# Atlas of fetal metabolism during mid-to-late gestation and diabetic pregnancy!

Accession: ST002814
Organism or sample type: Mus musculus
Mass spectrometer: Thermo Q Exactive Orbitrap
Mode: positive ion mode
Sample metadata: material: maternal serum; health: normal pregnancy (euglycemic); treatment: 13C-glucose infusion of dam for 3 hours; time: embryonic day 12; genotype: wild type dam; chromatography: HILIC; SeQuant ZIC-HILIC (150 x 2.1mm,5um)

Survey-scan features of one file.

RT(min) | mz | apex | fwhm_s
4.02 | 152.037 | 2.1e4 | 23
4.02 | 171.099 | 1.6e4 | 29
4.02 | 445.340 | 1.4e4 | 19
4.02 | 338.169 | 1.2e4 | 16
4.08 | 239.138 | 4.1e5 | 129
4.08 | 377.172 | 3.9e5 | 23
4.08 | 114.055 | 3.2e5 | 26
4.08 | 331.164 | 2.1e5 | 19
4.08 | 188.067 | 1.7e5 | 19
4.08 | 300.173 | 1.5e5 | 32
4.08 | 162.076 | 1.2e5 | 42
4.08 | 404.216 | 1.1e5 | 26
4.08 | 167.083 | 1.1e5 | 19
4.08 | 210.049 | 1.0e5 | 29
4.08 | 212.062 | 9.0e4 | 19
4.08 | 212.084 | 8.4e4 | 77
4.08 | 211.127 | 8.4e4 | 29
4.08 | 149.059 | 7.9e4 | 26
4.08 | 213.094 | 6.2e4 | 71
4.08 | 652.374 | 5.2e4 | 29
4.08 | 118.065 | 4.8e4 | 26
4.08 | 419.204 | 4.7e4 | 26
4.08 | 425.224 | 4.7e4 | 26
4.08 | 158.097 | 4.4e4 | 16
4.08 | 244.062 | 3.8e4 | 26
4.08 | 336.191 | 3.5e4 | 61
4.08 | 212.073 | 3.0e4 | 29
4.08 | 472.179 | 3.0e4 | 19
4.08 | 297.164 | 2.7e4 | 32
4.08 | 91.054 | 2.7e4 | 45
4.08 | 251.102 | 2.6e4 | 13
4.08 | 207.112 | 2.4e4 | 16
4.08 | 107.049 | 2.4e4 | 19
4.08 | 526.216 | 2.4e4 | 19
4.08 | 77.038 | 2.3e4 | 19
4.08 | 316.135 | 2.2e4 | 42
4.08 | 252.143 | 2.1e4 | 55
4.08 | 350.135 | 2.1e4 | 13
4.08 | 215.102 | 2.0e4 | 55
4.08 | 254.122 | 2.0e4 | 22
4.08 | 276.143 | 1.9e4 | 42
4.08 | 413.122 | 1.7e4 | 29
4.08 | 415.209 | 1.7e4 | 35
4.08 | 141.113 | 1.6e4 | 45
4.08 | 196.127 | 1.4e4 | 23
4.13 | 166.142 | 2.3e5 | 19
4.13 | 298.113 | 1.5e5 | 32
4.13 | 338.085 | 8.4e4 | 42
4.13 | 212.086 | 6.7e4 | 64
4.13 | 166.076 | 5.7e4 | 29
4.13 | 125.071 | 5.5e4 | 246
4.13 | 313.174 | 5.1e4 | 113
4.13 | 341.096 | 3.4e4 | 32
4.13 | 212.081 | 3.2e4 | 19
4.13 | 174.075 | 3.0e4 | 67
4.13 | 184.117 | 2.6e4 | 23
4.13 | 193.133 | 2.5e4 | 83
4.13 | 212.137 | 2.4e4 | 26
4.13 | 316.161 | 2.4e4 | 39
4.13 | 476.258 | 2.4e4 | 29
4.13 | 173.066 | 2.1e4 | 13
4.13 | 269.148 | 2.1e4 | 23
4.13 | 120.045 | 1.8e4 | 23
4.13 | 251.053 | 1.5e4 | 29
4.19 | 166.028 | 1.6e5 | 35
4.19 | 166.061 | 1.0e5 | 42
4.19 | 258.080 | 7.5e4 | 22
4.19 | 212.105 | 7.3e4 | 58
4.19 | 302.158 | 4.6e4 | 19
4.19 | 339.089 | 4.3e4 | 32
4.19 | 301.138 | 4.0e4 | 29
4.19 | 166.050 | 2.9e4 | 32
4.19 | 269.073 | 2.7e4 | 26
4.19 | 178.086 | 1.9e4 | 35
4.19 | 322.155 | 1.7e4 | 26
4.19 | 478.144 | 1.6e4 | 26
4.24 | 119.070 | 1.3e5 | 22
4.24 | 159.062 | 7.3e4 | 26
4.24 | 252.124 | 5.3e4 | 19
4.24 | 340.092 | 3.9e4 | 39
4.24 | 227.138 | 3.6e4 | 39
4.24 | 344.106 | 3.5e4 | 39
4.24 | 101.060 | 3.1e4 | 29
4.24 | 298.166 | 2.9e4 | 19
4.24 | 255.134 | 2.8e4 | 22
4.24 | 281.139 | 2.6e4 | 16
4.24 | 781.251 | 2.0e4 | 19
4.24 | 329.083 | 2.0e4 | 29
4.24 | 247.091 | 1.6e4 | 19
4.24 | 171.120 | 1.6e4 | 48
4.24 | 330.058 | 1.6e4 | 16
4.29 | 212.127 | 8.5e4 | 26
4.29 | 254.139 | 7.8e4 | 19
4.29 | 299.162 | 7.5e4 | 13
4.29 | 369.346 | 5.7e4 | 16
4.29 | 208.098 | 3.2e4 | 13
4.29 | 326.206 | 2.8e4 | 13
4.29 | 144.080 | 2.6e4 | 32
4.29 | 237.113 | 2.4e4 | 13
4.29 | 342.099 | 2.2e4 | 26
4.29 | 104.082 | 1.3e4 | 19
4.35 | 302.123 | 1.4e5 | 22
4.35 | 214.098 | 9.0e4 | 77
4.35 | 268.174 | 8.4e4 | 13
4.35 | 212.011 | 8.1e4 | 29
4.35 | 88.067 | 8.1e4 | 19
4.35 | 175.071 | 6.5e4 | 29
4.35 | 191.110 | 3.2e4 | 149
4.35 | 210.114 | 3.2e4 | 13
4.35 | 89.073 | 3.1e4 | 13
4.35 | 88.065 | 2.7e4 | 13
4.35 | 164.037 | 2.6e4 | 16
4.35 | 350.143 | 2.5e4 | 19
4.35 | 183.041 | 2.2e4 | 61
4.35 | 147.076 | 2.1e4 | 35
4.35 | 148.060 | 1.8e4 | 42
4.35 | 480.160 | 1.8e4 | 22
4.35 | 368.207 | 1.7e4 | 13
4.40 | 212.111 | 3.2e5 | 19
4.40 | 132.061 | 2.6e5 | 35
4.40 | 262.164 | 1.7e5 | 38
4.40 | 132.095 | 1.4e5 | 32
4.40 | 240.108 | 1.2e5 | 32
4.40 | 144.055 | 7.8e4 | 22
4.40 | 144.082 | 7.8e4 | 25
4.40 | 85.028 | 6.7e4 | 16
4.40 | 132.080 | 6.3e4 | 13
4.40 | 132.094 | 6.1e4 | 25
4.40 | 204.103 | 5.2e4 | 16
4.40 | 231.107 | 3.5e4 | 22
4.40 | 148.096 | 3.1e4 | 35
4.40 | 138.042 | 2.8e4 | 13
4.40 | 202.068 | 2.2e4 | 61
4.40 | 162.021 | 1.6e4 | 22
4.45 | 132.117 | 3.0e5 | 22
4.45 | 343.188 | 2.8e5 | 38
4.45 | 204.197 | 2.8e5 | 38
4.45 | 132.107 | 2.0e5 | 38
4.45 | 250.050 | 2.0e5 | 83
4.45 | 326.179 | 1.1e5 | 19
4.45 | 232.128 | 5.8e4 | 25
4.45 | 382.199 | 4.5e4 | 64
4.45 | 470.238 | 3.9e4 | 13
4.45 | 176.065 | 3.9e4 | 32
4.45 | 210.078 | 3.8e4 | 35
4.45 | 618.388 | 3.1e4 | 25
4.45 | 271.139 | 2.4e4 | 29
4.45 | 528.243 | 2.3e4 | 13
4.45 | 219.096 | 2.1e4 | 22
4.45 | 184.060 | 1.7e4 | 29
4.51 | 204.048 | 2.5e5 | 16
4.51 | 342.310 | 2.5e5 | 26
4.51 | 205.120 | 2.2e5 | 29
4.51 | 159.027 | 2.0e5 | 25
4.51 | 370.232 | 1.8e5 | 32
4.51 | 204.094 | 1.8e5 | 29
4.51 | 258.094 | 1.4e5 | 25
4.51 | 455.186 | 1.2e5 | 16
4.51 | 168.076 | 1.2e5 | 32
4.51 | 133.099 | 9.9e4 | 44
4.51 | 413.372 | 9.6e4 | 22
4.51 | 233.041 | 8.1e4 | 32
4.51 | 144.147 | 7.4e4 | 16
4.51 | 192.065 | 7.3e4 | 19
4.51 | 411.145 | 6.4e4 | 22
4.51 | 430.153 | 5.6e4 | 29
4.51 | 514.310 | 5.6e4 | 29
4.51 | 175.001 | 5.2e4 | 29
4.51 | 364.135 | 4.8e4 | 22
4.51 | 200.175 | 3.7e4 | 13
4.51 | 341.155 | 3.5e4 | 35
4.51 | 144.057 | 3.4e4 | 16
4.51 | 173.128 | 3.4e4 | 19
4.51 | 508.129 | 3.1e4 | 22
4.51 | 320.044 | 2.8e4 | 22
4.51 | 419.131 | 2.7e4 | 16
4.51 | 360.067 | 2.5e4 | 45
4.51 | 345.129 | 1.7e4 | 13
4.56 | 204.042 | 2.9e5 | 19
4.56 | 76.076 | 2.7e5 | 29
4.56 | 193.094 | 1.7e5 | 70
4.56 | 204.135 | 1.6e5 | 32
4.56 | 231.073 | 1.4e5 | 22
4.56 | 221.091 | 1.1e5 | 29
4.56 | 321.040 | 1.0e5 | 32
4.56 | 121.107 | 8.4e4 | 25
4.56 | 145.049 | 7.6e4 | 41
4.56 | 261.120 | 7.0e4 | 57
4.56 | 250.079 | 5.7e4 | 19
4.56 | 439.183 | 4.6e4 | 22
4.56 | 532.127 | 4.2e4 | 32
4.56 | 267.133 | 4.1e4 | 25
4.56 | 420.178 | 4.0e4 | 22
4.56 | 610.104 | 3.9e4 | 35
4.56 | 117.139 | 3.9e4 | 13
4.56 | 102.091 | 3.8e4 | 123
4.56 | 144.122 | 3.6e4 | 22
4.56 | 161.091 | 3.4e4 | 19
4.56 | 339.153 | 3.0e4 | 25
4.56 | 136.075 | 2.7e4 | 19
4.56 | 340.294 | 1.9e4 | 16
4.56 | 163.053 | 1.3e4 | 32
4.61 | 198.087 | 3.5e5 | 32
4.61 | 132.085 | 2.6e5 | 25
4.61 | 121.057 | 1.4e5 | 16
4.61 | 209.068 | 7.4e4 | 73
4.61 | 399.017 | 7.4e4 | 41
4.67 | 204.202 | 3.2e5 | 22
4.67 | 122.069 | 1.7e5 | 35
4.67 | 102.066 | 1.5e5 | 35
4.67 | 345.175 | 8.0e4 | 22
4.67 | 333.143 | 3.6e4 | 48
4.67 | 100.112 | 3.5e4 | 35
4.72 | 119.083 | 2.1e5 | 12
4.72 | 132.119 | 2.0e5 | 32
4.72 | 204.084 | 1.9e5 | 16
4.72 | 132.086 | 1.7e5 | 31
4.72 | 132.143 | 1.5e5 | 25
4.72 | 204.162 | 1.3e5 | 35
4.72 | 204.103 | 1.3e5 | 25
4.72 | 121.086 | 1.2e5 | 25
4.72 | 204.138 | 1.0e5 | 28
4.72 | 121.108 | 8.1e4 | 22
4.72 | 121.076 | 7.3e4 | 25
4.72 | 204.079 | 6.4e4 | 16
4.72 | 201.195 | 5.7e4 | 19
4.72 | 132.110 | 4.0e4 | 44
4.72 | 102.091 | 3.9e4 | 19
4.72 | 231.144 | 3.3e4 | 28
4.72 | 121.090 | 3.2e4 | 16
4.72 | 127.123 | 2.7e4 | 12
4.72 | 413.139 | 2.2e4 | 16
4.72 | 197.053 | 2.1e4 | 32
4.77 | 202.118 | 3.3e5 | 35
4.77 | 118.078 | 2.8e5 | 13
4.77 | 204.088 | 2.7e5 | 22
4.77 | 186.112 | 1.1e5 | 35
4.77 | 121.058 | 1.0e5 | 35
4.77 | 121.067 | 8.2e4 | 19
4.77 | 321.200 | 7.2e4 | 22
4.77 | 132.122 | 6.7e4 | 32
4.77 | 132.091 | 4.8e4 | 32
4.77 | 340.112 | 4.4e4 | 25
4.77 | 313.113 | 3.1e4 | 44
4.77 | 274.175 | 2.4e4 | 67
4.77 | 398.021 | 2.3e4 | 29
4.82 | 118.094 | 4.1e5 | 16
4.82 | 118.104 | 3.4e5 | 19
4.82 | 118.069 | 3.2e5 | 25
4.82 | 118.076 | 2.6e5 | 13
4.82 | 747.268 | 2.6e5 | 35
4.82 | 118.097 | 2.3e5 | 16
4.82 | 118.067 | 1.5e5 | 31
4.82 | 204.143 | 1.3e5 | 32
4.82 | 204.164 | 9.8e4 | 16
4.82 | 312.110 | 6.9e4 | 47
4.82 | 164.091 | 6.5e4 | 44
4.82 | 320.180 | 6.3e4 | 19
4.82 | 176.139 | 5.6e4 | 28
4.82 | 132.112 | 5.5e4 | 32
4.82 | 319.053 | 5.1e4 | 19
4.82 | 319.114 | 3.5e4 | 31
4.82 | 288.190 | 2.7e4 | 31
4.82 | 121.054 | 2.5e4 | 35
4.88 | 235.164 | 2.5e5 | 19
4.88 | 211.068 | 1.3e5 | 25
4.88 | 286.096 | 7.8e4 | 16
4.88 | 119.102 | 7.4e4 | 19
4.88 | 280.138 | 7.0e4 | 44
4.88 | 130.049 | 6.8e4 | 47
4.88 | 334.092 | 6.3e4 | 22
4.88 | 286.158 | 6.0e4 | 44
4.88 | 172.040 | 5.5e4 | 13
4.88 | 107.967 | 4.4e4 | 25
4.88 | 281.141 | 3.1e4 | 37
4.88 | 282.145 | 2.8e4 | 19
4.88 | 190.082 | 2.7e4 | 34
4.88 | 84.081 | 1.5e4 | 28
4.93 | 119.083 | 4.1e5 | 25
4.93 | 118.103 | 3.5e5 | 31
4.93 | 189.086 | 3.1e5 | 34
4.93 | 104.053 | 2.4e5 | 28
4.93 | 765.225 | 2.4e5 | 25
4.93 | 150.106 | 2.0e5 | 28
4.93 | 150.037 | 1.8e5 | 22
4.93 | 150.051 | 1.2e5 | 19
4.93 | 150.063 | 1.0e5 | 25
4.93 | 119.093 | 8.6e4 | 31
4.93 | 388.188 | 7.2e4 | 19
4.93 | 338.136 | 5.8e4 | 16
4.93 | 733.251 | 5.2e4 | 28
4.93 | 291.069 | 5.2e4 | 22
4.93 | 445.163 | 5.1e4 | 67
4.93 | 292.149 | 3.2e4 | 25
4.93 | 124.097 | 3.0e4 | 139
4.93 | 150.046 | 3.0e4 | 28
4.98 | 118.092 | 3.8e5 | 22
4.98 | 118.095 | 2.8e5 | 12
4.98 | 361.144 | 2.1e5 | 34
4.98 | 132.105 | 1.6e5 | 47
4.98 | 151.057 | 1.1e5 | 28
4.98 | 176.128 | 7.0e4 | 31
4.98 | 354.147 | 5.8e4 | 19
4.98 | 151.055 | 5.6e4 | 28
4.98 | 102.055 | 3.4e4 | 44
4.98 | 416.026 | 2.6e4 | 16
4.98 | 307.042 | 2.5e4 | 13
5.03 | 243.052 | 3.7e5 | 19
5.03 | 146.059 | 3.3e5 | 12
5.03 | 431.167 | 1.2e5 | 16
5.03 | 150.064 | 1.1e5 | 22
5.03 | 249.060 | 8.5e4 | 19
5.03 | 269.087 | 6.8e4 | 34
5.03 | 393.175 | 4.8e4 | 19
5.03 | 150.032 | 4.8e4 | 25
5.03 | 150.083 | 4.3e4 | 25
5.03 | 194.022 | 3.9e4 | 16
5.03 | 174.148 | 1.9e4 | 12
5.03 | 74.024 | 1.6e4 | 12
5.08 | 820.263 | 2.2e5 | 19
5.08 | 150.077 | 1.6e5 | 22
5.08 | 132.081 | 1.1e5 | 31
5.08 | 205.086 | 1.1e5 | 16
5.08 | 205.173 | 9.4e4 | 25
5.08 | 150.008 | 9.0e4 | 31
5.08 | 375.201 | 6.6e4 | 19
5.08 | 134.134 | 5.5e4 | 22
5.08 | 212.081 | 5.1e4 | 81
5.08 | 188.097 | 4.5e4 | 22
5.08 | 674.211 | 4.1e4 | 46
5.08 | 143.072 | 3.7e4 | 25
5.08 | 205.055 | 3.4e4 | 12
5.08 | 251.195 | 2.9e4 | 15
5.08 | 187.107 | 2.8e4 | 25
5.13 | 144.080 | 2.1e5 | 28
5.13 | 159.091 | 1.4e5 | 25
5.13 | 118.065 | 1.1e5 | 22
5.13 | 162.112 | 9.6e4 | 37
5.13 | 218.113 | 9.1e4 | 25
5.13 | 119.016 | 9.1e4 | 22
5.13 | 170.059 | 8.6e4 | 28
5.13 | 308.159 | 6.7e4 | 22
5.13 | 206.094 | 6.7e4 | 28
5.13 | 443.227 | 5.4e4 | 22
5.13 | 473.176 | 4.8e4 | 19
5.13 | 130.064 | 4.7e4 | 22
5.13 | 155.044 | 4.1e4 | 37
5.13 | 173.128 | 3.2e4 | 28
5.13 | 432.236 | 2.9e4 | 108
5.13 | 456.102 | 2.9e4 | 12
5.13 | 75.133 | 2.8e4 | 34
5.13 | 373.169 | 2.7e4 | 15
5.13 | 98.097 | 2.6e4 | 19
5.13 | 193.133 | 2.1e4 | 72
5.19 | 116.107 | 1.1e5 | 31
5.19 | 205.087 | 1.1e5 | 22
5.19 | 205.019 | 7.9e4 | 28
5.19 | 136.042 | 7.9e4 | 22
5.19 | 148.060 | 6.8e4 | 34
5.19 | 205.088 | 5.8e4 | 13
5.19 | 188.138 | 3.9e4 | 22
5.19 | 188.042 | 3.5e4 | 19
5.19 | 205.136 | 2.8e4 | 25
5.19 | 316.160 | 2.6e4 | 43
5.19 | 427.123 | 2.5e4 | 16
5.19 | 189.113 | 2.2e4 | 56
5.19 | 203.183 | 1.5e4 | 15
5.24 | 147.076 | 3.6e5 | 22
5.24 | 132.065 | 2.3e5 | 28
5.24 | 114.055 | 2.2e5 | 25
5.24 | 205.065 | 9.0e4 | 28
5.24 | 129.066 | 8.8e4 | 25
5.24 | 205.176 | 8.0e4 | 25
5.24 | 134.100 | 5.0e4 | 31
5.24 | 134.158 | 4.8e4 | 25
5.24 | 426.185 | 3.3e4 | 13
5.24 | 134.112 | 3.3e4 | 19
5.24 | 587.091 | 2.8e4 | 16
5.24 | 367.149 | 2.6e4 | 19
5.24 | 232.117 | 2.5e4 | 22
5.24 | 206.066 | 2.4e4 | 53
5.24 | 200.122 | 2.3e4 | 28
5.29 | 157.060 | 1.4e5 | 25
5.29 | 483.117 | 1.1e5 | 19
5.29 | 152.047 | 8.4e4 | 331
5.29 | 276.195 | 6.5e4 | 129
5.29 | 509.114 | 6.4e4 | 19
5.29 | 366.130 | 5.6e4 | 19
5.29 | 428.079 | 5.0e4 | 22
5.29 | 82.989 | 4.4e4 | 15
5.29 | 410.122 | 3.9e4 | 19
5.29 | 616.226 | 3.7e4 | 12
5.29 | 840.206 | 3.6e4 | 34
5.29 | 182.048 | 3.3e4 | 21
5.29 | 336.086 | 3.1e4 | 12
5.29 | 301.149 | 3.0e4 | 25
5.29 | 184.071 | 2.8e4 | 12
5.29 | 180.159 | 2.5e4 | 53
5.29 | 131.081 | 2.2e4 | 19
5.29 | 332.184 | 2.1e4 | 31
